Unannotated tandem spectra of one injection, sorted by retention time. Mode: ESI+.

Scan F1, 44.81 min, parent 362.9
65.4|0.054
91.0|0.094
91.0|0.065
113.1|0.062
141.4|0.060
149.0|0.060
156.1|0.085
159.0|1.000
161.0|0.065
212.1|0.060
227.0|0.347
251.1|0.179
252.1|0.071
319.2|0.065
353.8|0.060
361.2|0.062
361.3|0.054
363.3|0.222

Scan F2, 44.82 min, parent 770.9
66.0|0.030
159.0|0.107
227.0|1.000
227.4|0.032
228.0|0.067
229.0|0.038
239.1|0.030
294.9|0.095
362.9|0.518
363.9|0.106
430.9|0.368
431.9|0.062
437.2|0.040
498.9|0.072

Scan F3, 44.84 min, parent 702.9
125.0|0.039
159.0|0.133
183.7|0.035
184.1|1.000
185.1|0.069
227.0|0.633
228.0|0.046
294.9|0.184
362.9|0.461
363.9|0.048
430.5|0.031
430.9|0.667
431.9|0.146
432.9|0.031
498.9|0.170
566.9|0.080
700.3|0.031
702.6|0.033

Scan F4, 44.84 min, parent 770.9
159.0|0.105
164.0|0.052
227.0|1.000
229.0|0.050
266.0|0.031
287.3|0.031
294.9|0.170
362.9|0.519
363.9|0.050
430.9|0.359
498.9|0.050
566.9|0.050
730.0|0.037

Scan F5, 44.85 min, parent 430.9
57.6|0.075
65.4|0.063
91.0|0.304
91.9|0.069
143.1|0.057
151.0|0.072
159.0|1.000
160.0|0.122
161.0|0.119
162.0|0.069
165.1|0.075
171.1|0.060
226.9|0.057
227.0|0.349
228.0|0.104
269.0|0.081
311.3|0.104
393.3|0.051
428.3|0.072
429.3|0.042
429.4|0.060

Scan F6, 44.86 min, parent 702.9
159.0|0.094
184.1|1.000
185.1|0.094
227.0|0.932
228.0|0.049
294.9|0.152
362.9|0.214
430.9|0.081

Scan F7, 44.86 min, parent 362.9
91.0|0.136
92.1|0.053
139.0|0.067
159.0|1.000
160.0|0.103
160.0|0.053
176.1|0.075
177.0|0.053
227.0|0.409
229.0|0.056
251.1|0.056
292.2|0.059
315.2|0.059
360.2|0.059
360.4|0.078
361.2|0.045
361.3|0.053
363.2|0.053
363.3|0.195

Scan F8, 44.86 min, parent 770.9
159.0|0.075
164.0|0.037
227.0|1.000
228.0|0.062
294.9|0.184
295.9|0.041
362.9|0.566
363.9|0.042
430.9|0.323
498.9|0.040

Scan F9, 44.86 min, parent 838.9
65.3|0.046
120.4|0.050
157.9|0.048
159.0|0.166
165.1|0.043
194.9|0.064
227.0|0.737
269.0|0.054
294.9|0.151
301.2|0.039
311.3|0.048
362.9|0.706
363.9|0.062
364.9|0.060
430.9|1.000
431.9|0.072
433.0|0.062
437.2|0.054
447.9|0.041
498.9|0.368
499.9|0.041
518.9|0.050
566.9|0.099
578.9|0.041
667.5|0.056
702.9|0.062
770.9|0.052
779.5|0.048

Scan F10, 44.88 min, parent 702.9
159.0|0.106
184.1|1.000
185.1|0.040
227.0|0.874
294.9|0.065
362.9|0.242
430.9|0.076

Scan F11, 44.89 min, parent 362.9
63.5|0.060
79.7|0.045
91.0|0.122
139.0|0.071
149.0|0.042
155.1|0.047
159.0|1.000
159.0|0.045
160.0|0.051
173.1|0.042
183.0|0.042
227.0|0.321
243.1|0.038
251.1|0.071
305.2|0.045
313.1|0.042
361.4|0.078
361.4|0.051
363.2|0.045
363.3|0.120

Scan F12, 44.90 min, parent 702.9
159.0|0.162
184.1|1.000
185.1|0.098
227.0|0.928
228.0|0.040
294.9|0.063
362.9|0.245
430.9|0.100

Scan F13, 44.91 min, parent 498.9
57.2|0.037
91.0|0.149
114.6|0.032
135.7|0.038
136.9|0.048
155.0|0.037
159.0|1.000
162.0|0.040
176.8|0.032
205.0|0.030
226.4|0.043
226.6|0.032
227.0|0.602
228.0|0.032
229.0|0.093
297.0|0.040

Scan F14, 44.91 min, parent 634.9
159.0|0.250
227.0|1.000
228.0|0.067
229.0|0.032
294.9|0.060
362.9|0.102
430.9|0.034

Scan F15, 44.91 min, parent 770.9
159.0|0.143
164.0|0.042
227.0|1.000
228.0|0.071
294.9|0.076
362.9|0.603
363.9|0.083
402.0|0.042
430.9|0.396
431.9|0.035
437.2|0.040
443.3|0.040
498.9|0.069
632.2|0.035
634.9|0.035
770.6|0.031

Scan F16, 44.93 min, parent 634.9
159.0|0.162
227.0|1.000
228.0|0.049
294.9|0.067
362.9|0.106
430.9|0.083

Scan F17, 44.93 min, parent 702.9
159.0|0.110
184.1|1.000
185.1|0.084
186.1|0.033
227.0|0.946
228.0|0.063
294.9|0.123
362.9|0.234
363.9|0.039
430.9|0.083

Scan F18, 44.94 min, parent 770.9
159.0|0.091
227.0|1.000
228.0|0.037
229.0|0.034
294.9|0.103
362.9|0.455
363.9|0.081
430.9|0.239
431.9|0.073
437.2|0.037
498.9|0.067

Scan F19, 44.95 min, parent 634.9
159.0|0.156
227.0|1.000
228.0|0.049
294.9|0.047
362.9|0.168
430.9|0.044

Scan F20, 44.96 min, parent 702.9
159.0|0.086
184.1|1.000
185.1|0.072
227.0|0.885
294.9|0.083
362.9|0.230
430.9|0.078

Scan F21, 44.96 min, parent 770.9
159.0|0.146
184.1|0.034
227.0|1.000
294.9|0.087
362.9|0.575
363.9|0.067
364.9|0.044
430.9|0.351
431.9|0.055
498.9|0.045
499.9|0.043
566.9|0.051

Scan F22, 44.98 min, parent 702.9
159.0|0.079
184.1|1.000
185.1|0.081
186.1|0.031
227.0|0.797
228.0|0.037
294.9|0.086
362.9|0.177
430.9|0.101

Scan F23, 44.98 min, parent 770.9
107.9|0.033
128.1|0.030
159.0|0.128
180.5|0.032
227.0|1.000
228.0|0.050
294.9|0.191
353.2|0.032
362.9|0.688
363.9|0.032
364.9|0.054
430.9|0.448
431.9|0.036
437.2|0.030
498.9|0.076
566.9|0.041
567.4|0.032
634.9|0.050
635.9|0.032
770.6|0.034

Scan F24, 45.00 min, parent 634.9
159.0|0.261
227.0|1.000
228.0|0.039
294.9|0.092
362.9|0.116

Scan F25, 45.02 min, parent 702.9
125.0|0.040
159.0|0.148
184.1|1.000
185.1|0.100
227.0|0.950
228.0|0.052
294.9|0.103
362.9|0.234
430.9|0.098

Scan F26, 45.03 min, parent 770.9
159.0|0.090
227.0|1.000
228.0|0.073
294.9|0.122
362.9|0.502
393.3|0.038
430.9|0.264
431.9|0.042
498.9|0.077
566.9|0.039
634.9|0.031

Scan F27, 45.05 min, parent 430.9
47.1|0.049
47.9|0.054
64.1|0.049
91.0|0.104
159.0|1.000
160.0|0.040
177.0|0.047
226.7|0.057
227.0|0.314
228.0|0.082
311.3|0.069
312.3|0.074
393.3|0.047
431.3|0.052

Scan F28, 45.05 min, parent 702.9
159.0|0.062
184.1|1.000
185.1|0.083
186.1|0.030
227.0|0.407
228.0|0.039
294.9|0.151
295.9|0.031
362.9|0.583
430.9|0.652
431.9|0.090
498.9|0.202
566.9|0.062

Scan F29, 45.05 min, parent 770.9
159.0|0.152
226.2|0.030
227.0|1.000
228.0|0.055
229.0|0.062
294.9|0.181
362.9|0.551
363.9|0.092
385.3|0.037
397.3|0.033
430.9|0.231
431.9|0.033
498.9|0.044
566.9|0.047

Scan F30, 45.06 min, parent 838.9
126.4|0.059
159.0|0.210
193.1|0.042
208.1|0.069
227.0|1.000
228.0|0.046
229.0|0.050
242.9|0.040
294.9|0.269
353.3|0.040
362.9|0.777
363.0|0.042
363.9|0.036
404.4|0.048
430.6|0.044
430.8|0.065
430.9|0.971
431.9|0.053
432.9|0.032
463.4|0.048
498.9|0.292
499.0|0.048
566.9|0.153
569.5|0.040
591.2|0.055
769.5|0.050
835.6|0.036
838.6|0.038

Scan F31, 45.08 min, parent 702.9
125.0|0.032
159.0|0.116
184.1|1.000
185.1|0.056
227.0|0.653
294.9|0.063
362.9|0.162
430.9|0.030

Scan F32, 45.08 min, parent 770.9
159.0|0.106
227.0|1.000
228.0|0.057
266.0|0.036
294.9|0.143
362.9|0.567
363.9|0.048
430.9|0.394
431.9|0.069
437.2|0.038
498.9|0.051
566.9|0.044

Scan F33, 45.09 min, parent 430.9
53.4|0.061
63.9|0.059
65.2|0.056
90.4|0.051
91.0|0.112
133.3|0.051
135.9|0.053
159.0|1.000
160.0|0.085
216.2|0.053
227.0|0.181
299.4|0.056
311.3|0.064
365.2|0.066
429.3|0.059

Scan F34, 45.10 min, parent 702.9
159.0|0.108
184.1|1.000
185.1|0.078
227.0|0.939
228.0|0.063
294.9|0.107
362.9|0.284
363.9|0.036
430.9|0.086
566.9|0.033

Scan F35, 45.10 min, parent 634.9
159.0|0.149
227.0|1.000
295.0|0.044
362.9|0.120
430.9|0.068

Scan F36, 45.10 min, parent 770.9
159.0|0.089
227.0|1.000
294.9|0.099
362.9|0.411
363.9|0.049
364.9|0.030
430.9|0.353
498.9|0.073

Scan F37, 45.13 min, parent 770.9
154.3|0.035
159.0|0.161
164.0|0.036
227.0|1.000
228.0|0.054
294.9|0.120
353.3|0.037
362.9|0.589
363.9|0.105
430.9|0.481
431.9|0.040
498.9|0.041
566.9|0.047

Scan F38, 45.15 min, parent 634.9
159.0|0.154
227.0|1.000
294.9|0.046
362.9|0.129
430.9|0.032
437.2|0.033

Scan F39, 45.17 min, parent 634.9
159.0|0.145
227.0|1.000
228.0|0.063
362.9|0.110
430.9|0.034

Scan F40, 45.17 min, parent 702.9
159.0|0.093
184.1|1.000
185.1|0.072
227.0|0.993
228.0|0.045
294.9|0.076
296.0|0.030
362.9|0.270
363.9|0.041
430.9|0.072

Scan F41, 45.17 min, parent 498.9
91.0|0.093
91.5|0.038
92.0|0.030
153.0|0.030
158.6|0.033
158.8|0.032
159.0|1.000
160.0|0.110
208.1|0.030
212.2|0.035
225.7|0.035
227.0|0.576
230.9|0.032

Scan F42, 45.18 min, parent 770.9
147.7|0.030
159.0|0.159
177.0|0.035
227.0|1.000
228.0|0.058
229.0|0.056
294.9|0.085
295.0|0.035
297.0|0.034
301.2|0.067
336.9|0.031
362.9|0.705
363.9|0.069
430.2|0.030
430.9|0.038
430.9|0.476
498.9|0.068
634.9|0.052

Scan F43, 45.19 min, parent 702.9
159.0|0.070
184.1|1.000
185.1|0.044
227.0|0.825
228.0|0.054
294.9|0.066
362.9|0.285
430.9|0.107

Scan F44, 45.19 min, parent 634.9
159.0|0.224
227.0|1.000
228.0|0.052
294.9|0.067
362.9|0.116
430.9|0.038

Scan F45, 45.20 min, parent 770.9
159.0|0.124
227.0|1.000
227.0|0.033
228.0|0.048
294.9|0.159
362.9|0.694
430.9|0.343
432.9|0.048
498.9|0.077

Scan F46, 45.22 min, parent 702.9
159.0|0.103
184.1|1.000
185.1|0.086
227.0|0.688
228.0|0.059
294.9|0.051
362.9|0.221
430.9|0.067

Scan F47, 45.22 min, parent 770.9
80.7|0.032
130.0|0.031
159.0|0.116
165.0|0.033
212.6|0.031
227.0|1.000
228.0|0.099
229.0|0.037
257.1|0.032
294.9|0.142
337.0|0.034
362.0|0.031
362.9|0.624
363.9|0.109
364.9|0.034
393.3|0.051
430.9|0.424
431.9|0.057
437.2|0.039
487.3|0.031
498.9|0.048
566.9|0.050
768.6|0.038

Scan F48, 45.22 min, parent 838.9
130.0|0.038
159.0|0.113
161.0|0.034
183.8|0.032
227.0|0.875
229.0|0.031
266.0|0.032
293.9|0.034
294.9|0.121
338.1|0.032
362.9|0.592
364.9|0.039
430.9|1.000
431.9|0.082
432.9|0.046
434.9|0.032
446.9|0.034
498.4|0.034
498.9|0.249
499.9|0.032
566.9|0.118
641.2|0.041
770.9|0.031
836.6|0.034

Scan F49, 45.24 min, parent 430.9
77.9|0.048
90.8|0.048
91.0|0.180
145.0|0.048
155.1|0.051
158.8|0.051
159.0|1.000
160.0|0.061
186.8|0.056
227.0|0.231
229.0|0.048
284.3|0.056
311.3|0.091
362.2|0.053
429.3|0.091
429.4|0.056
431.3|0.048

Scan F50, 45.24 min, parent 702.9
159.0|0.141
184.1|1.000
185.1|0.059
186.1|0.032
227.0|0.961
228.0|0.044
294.9|0.101
362.9|0.322
430.9|0.115

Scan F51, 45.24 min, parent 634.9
159.0|0.224
227.0|1.000
228.0|0.079
294.9|0.080
362.9|0.104
430.9|0.032

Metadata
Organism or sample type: Homo sapiens
Instrument: maXis
Sample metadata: method: maXis instrument, HPLC; material: sputum; clinical group: non-CF healthy
Dataset: CF sputum HPLC CF v non-CF maxis
Repository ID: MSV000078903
